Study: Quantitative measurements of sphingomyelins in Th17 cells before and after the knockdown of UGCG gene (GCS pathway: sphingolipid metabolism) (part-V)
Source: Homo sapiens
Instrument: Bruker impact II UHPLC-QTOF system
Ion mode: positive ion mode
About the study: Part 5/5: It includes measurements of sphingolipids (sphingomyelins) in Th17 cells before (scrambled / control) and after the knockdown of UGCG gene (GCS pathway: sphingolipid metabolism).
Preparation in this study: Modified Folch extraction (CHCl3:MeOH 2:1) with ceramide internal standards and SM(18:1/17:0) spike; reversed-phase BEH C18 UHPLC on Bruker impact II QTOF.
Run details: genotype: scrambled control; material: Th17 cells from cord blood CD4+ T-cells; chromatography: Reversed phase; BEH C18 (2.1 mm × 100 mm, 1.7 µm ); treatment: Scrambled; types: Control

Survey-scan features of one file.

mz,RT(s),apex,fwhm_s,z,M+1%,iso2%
683.499,356,1.4e3,4,-,-,-
901.512,356,1.4e3,9,-,-,-
702.443,356,1.3e3,5,-,-,-
621.530,356,1.3e3,4,-,-,-
776.456,356,1.3e3,7,-,-,-
897.478,356,1.1e3,3,-,-,-
842.361,356,1.1e3,7,-,-,-
470.417,356,1.1e3,11,-,-,-
885.540,356,7.5e3,10,1,54,-
818.273,356,7.1e3,4,1,68,62
778.439,356,4.8e3,8,1,48,60
752.423,356,3.9e3,5,1,48,61
661.523,356,3.9e3,4,1,42,-
881.505,356,2.9e3,6,1,51,-
837.542,356,2.8e3,16,-,-,-
833.508,356,2.3e3,9,1,56,-
492.437,356,2.1e3,4,-,-,-
907.519,356,1.8e3,8,1,60,-
564.434,356,1.2e3,4,-,-,-
776.405,356,1.1e3,2,-,-,-
840.361,356,1.1e3,4,-,-,-
872.516,357,8.2e3,5,1,44,48
736.578,357,4.4e3,4,1,46,-
774.405,357,2.4e3,4,-,-,-
513.367,357,2.2e3,4,-,-,-
968.548,357,1.6e3,6,1,66,-
580.410,357,1.4e3,6,-,-,-
984.522,357,1.3e3,5,-,-,-
536.499,357,1.0e3,4,-,-,-
522.593,357,9.4e3,4,1,40,-
874.553,357,5.4e3,9,1,51,-
942.533,357,4.7e3,5,1,55,-
520.505,357,4.3e3,5,1,43,-
958.506,357,3.7e3,5,1,53,-
538.515,357,3.1e3,5,1,43,-
800.421,357,2.6e3,8,1,50,64
659.496,357,2.6e3,7,-,-,-
633.481,357,2.5e3,7,1,51,-
900.563,357,1.7e3,6,-,-,-
256.261,357,1.4e3,23,-,-,-
750.439,357,1.4e3,7,-,-,-
790.379,357,1.3e3,7,-,-,-
658.507,357,1.3e3,17,-,-,-
930.460,357,1.1e3,5,-,-,-
655.470,357,1.0e3,4,-,-,-
819.399,357,1.0e3,5,-,-,-
998.278,358,3.4e3,4,1,88,78
574.455,358,1.9e3,4,-,-,-
558.480,358,1.8e3,5,-,-,-
914.487,358,1.8e3,6,1,59,-
301.138,358,1.8e3,13,-,-,-
518.489,358,1.7e3,4,-,-,-
946.397,358,1.4e3,4,-,-,-
944.397,358,1.2e3,4,-,-,-
865.507,358,1.2e3,4,-,-,-
796.580,358,4.3e3,4,1,49,-
494.229,358,2.5e3,9,-,-,-
371.237,358,1.4e3,8,-,-,-
231.889,358,1.0e3,7,-,-,-
360.359,358,9.6e2,3,-,-,-
864.634,359,4.0e3,4,1,47,-
804.455,359,3.3e3,10,1,49,67
657.400,359,2.4e3,5,1,41,44
820.614,359,1.5e3,6,1,73,-
554.453,359,1.5e3,5,-,-,-
398.432,359,1.4e3,8,-,-,-
496.227,359,1.3e3,8,-,-,-
868.377,359,1.3e3,5,-,-,-
685.511,359,1.1e3,10,-,-,-
860.607,359,1.1e3,6,-,-,-
802.465,359,1.0e3,2,-,-,-
289.020,359,1.0e3,9,-,-,-
569.494,359,9.9e2,11,-,-,-
842.410,360,3.3e3,5,1,49,48
413.263,360,3.3e3,12,1,32,-
826.437,360,2.4e3,8,1,52,-
310.232,360,2.2e3,12,-,-,-
660.496,360,1.4e3,8,1,63,-
886.616,360,1.3e3,4,-,-,-
602.518,360,1.3e3,11,-,-,-
387.211,360,1.1e3,8,-,-,-
408.196,360,9.2e3,11,-,-,-
698.507,360,9.0e3,7,1,46,-
429.237,360,4.6e3,12,1,33,-
816.582,360,4.4e3,5,1,57,25
834.215,360,3.1e3,5,1,59,63
816.394,360,2.8e3,7,1,44,61
872.548,360,2.7e3,3,1,51,-
856.521,360,2.6e3,4,1,54,76
332.328,360,1.2e3,21,-,-,-
728.495,361,8.8e3,4,1,41,-
712.519,361,6.7e3,4,1,73,-
594.239,361,2.6e3,4,1,46,-
752.459,361,2.3e3,4,1,51,-
856.577,361,2.2e3,4,1,56,-
261.100,361,1.6e3,12,-,-,-
866.377,361,1.5e3,4,-,-,-
817.187,361,1.3e3,3,1,76,-
655.499,361,1.3e3,3,-,-,-
810.534,361,6.7e3,6,-,-,-
787.488,361,2.8e3,4,-,-,-
834.502,361,2.4e3,7,-,-,-
778.475,361,2.1e3,7,1,49,-
896.515,361,1.2e3,3,-,-,-
615.530,361,1.2e3,4,-,-,-
230.209,361,1.2e3,13,-,-,-
290.054,361,1.0e3,7,-,-,-
793.493,362,2.7e3,4,-,-,-
409.198,362,2.3e3,11,-,-,-
904.519,362,2.3e3,6,1,54,-
252.907,362,1.9e3,19,-,-,-
811.446,362,1.7e3,4,-,-,-
563.462,362,1.7e3,4,-,-,-
317.112,362,1.5e3,18,-,-,-
650.434,362,1.4e3,16,-,-,-
930.402,362,1.2e3,2,-,-,-
861.465,362,1.1e3,7,-,-,-
952.175,362,1.0e3,4,-,-,-
862.545,362,1.0e3,4,-,-,-
776.554,362,8.2e3,6,1,50,18
830.506,362,7.3e3,4,1,54,54
808.486,362,7.0e3,5,1,50,61
782.473,362,4.5e3,3,1,44,-
410.194,362,4.5e3,11,1,33,-
879.512,362,3.2e3,4,1,36,-
858.591,362,2.6e3,6,1,67,-
878.505,362,2.4e3,5,-,-,-
894.477,362,2.0e3,5,1,54,-
920.493,362,1.9e3,5,1,57,-
898.528,362,1.7e3,6,1,56,54
523.350,362,1.3e3,5,-,-,-
669.444,362,1.0e3,3,-,-,-
368.422,362,1.0e3,18,-,-,-
508.373,362,1.0e3,6,-,-,-
867.400,362,1.0e3,2,-,-,-
836.537,363,5.0e3,13,-,-,-
812.458,363,4.5e3,5,1,49,51
863.547,363,4.5e3,6,1,48,-
811.535,363,3.6e3,6,-,-,-
788.493,363,3.3e3,5,1,42,-
850.415,363,3.3e3,4,1,49,60
835.496,363,3.1e3,5,1,70,59
874.381,363,1.9e3,4,1,54,105
868.427,363,1.8e3,6,-,-,-
254.905,363,1.5e3,18,-,-,-
387.230,363,1.2e3,6,-,-,-
827.461,363,1.2e3,3,-,-,-
609.520,363,1.0e3,3,-,-,-
826.490,363,1.0e3,4,-,-,-
769.505,363,7.3e3,5,-,-,-
353.297,363,3.2e3,5,2,37,-
834.441,363,2.2e3,5,1,63,63
852.451,363,1.7e3,7,-,-,-
279.091,363,1.5e3,24,-,-,-
679.473,363,1.2e3,20,-,-,-
326.206,363,1.1e3,11,-,-,-
335.042,363,1.0e3,10,-,-,-
851.465,363,1.0e3,3,-,-,-
852.510,363,9.6e2,7,-,-,-
824.400,364,6.5e3,4,1,52,57
382.104,364,1.4e3,10,-,-,-
678.500,364,1.4e3,3,-,-,-
367.332,364,1.0e3,13,-,-,-
363.307,364,1.0e3,4,-,-,-
762.478,364,8.6e3,4,1,49,-
790.531,364,8.3e3,5,-,-,-
808.426,364,5.8e3,4,1,49,51
850.365,364,4.1e3,4,1,41,44
848.366,364,3.7e3,4,1,49,-
784.467,364,3.2e3,6,1,48,-
830.471,364,2.4e3,4,1,55,61
825.467,364,1.2e3,4,-,-,-
869.433,364,1.2e3,5,-,-,-
590.531,364,1.1e3,3,-,-,-
583.504,365,3.8e3,4,1,41,-
490.422,365,3.0e3,4,1,35,-
484.279,365,2.5e3,4,-,-,-
473.395,365,2.4e3,4,-,-,-
836.477,365,1.5e3,3,-,-,-
870.426,365,1.3e3,3,-,-,-
774.248,365,1.2e3,3,-,-,-
732.603,365,1.1e3,8,-,-,-
723.505,365,1.0e3,12,-,-,-
802.471,365,9.7e2,3,-,-,-
798.596,365,6.2e3,6,1,57,17
911.555,365,5.6e3,5,1,51,18
795.503,365,5.6e3,4,-,-,-
806.560,365,5.3e3,4,-,-,-
850.507,365,4.8e3,4,-,-,-
889.573,365,3.9e3,5,1,59,-
705.360,365,3.8e3,4,1,42,61
602.412,365,1.8e3,4,-,-,-
547.469,365,1.4e3,4,-,-,-
927.528,365,1.2e3,4,-,-,-
854.372,365,1.1e3,3,-,-,-
854.431,365,1.1e3,4,-,-,-
776.246,365,9.8e2,3,-,-,-
798.501,366,3.6e3,3,1,36,-
822.462,366,2.9e3,3,1,51,70
866.484,366,2.9e3,4,1,52,-
